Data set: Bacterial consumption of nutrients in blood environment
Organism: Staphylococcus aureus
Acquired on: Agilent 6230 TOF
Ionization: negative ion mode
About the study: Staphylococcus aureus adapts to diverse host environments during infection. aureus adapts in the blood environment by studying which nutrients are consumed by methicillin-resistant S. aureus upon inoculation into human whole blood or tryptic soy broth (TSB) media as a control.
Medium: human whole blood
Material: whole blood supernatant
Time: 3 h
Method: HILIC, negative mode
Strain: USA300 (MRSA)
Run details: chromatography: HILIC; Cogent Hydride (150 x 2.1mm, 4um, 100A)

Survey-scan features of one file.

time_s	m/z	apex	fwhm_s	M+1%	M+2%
1162	472.888	9.9e3	52	-	-
1162	312.908	7.8e3	69	-	-
1162	276.922	7.3e3	18	-	-
1162	446.880	7.1e3	57	-	-
1163	196.949	1.0e4	13	-	-
1163	456.864	6.7e3	79	-	-
1164	290.938	1.0e4	21	-	-
1164	252.936	7.2e3	21	-	-
1164	436.877	7.1e3	38	-	-
1164	508.860	6.4e3	5	-	-
1165	454.857	6.6e3	46	-	-
1166	306.926	8.1e3	7	-	-
1166	338.899	6.8e3	20	-	-
1166	524.836	6.3e3	19	-	-
1167	484.866	7.0e3	23	-	-
1167	474.871	6.5e3	20	-	-
1167	116.955	6.4e3	24	-	-
1168	290.933	8.8e3	7	-	-
1168	400.903	6.3e3	14	-	-
1168	318.932	6.1e3	11	-	-
1169	362.886	1.5e4	13	-	-
1169	1021.637	1.2e4	6	-	-
1169	354.922	8.5e3	56	-	-
1170	186.972	9.0e3	220	-	-
1170	175.964	8.6e3	46	-	-
1171	155.007	3.5e4	11	-	-
1171	195.940	6.3e3	16	-	-
1173	356.914	9.5e3	51	-	-
1174	502.848	6.1e3	58	-	-
1174	448.862	6.1e3	10	-	-
1175	111.860	1.3e4	14	-	-
1175	1037.997	9.9e3	7	-	-
1176	486.868	7.2e3	9	-	-
1176	352.908	6.5e3	5	-	-
1176	462.846	6.4e3	5	-	-
1177	196.952	1.1e4	7	-	-
1177	522.832	8.8e3	47	-	-
1177	424.894	6.6e3	16	-	-
1177	236.947	6.4e3	7	-	-
1178	460.870	6.7e3	15	-	-
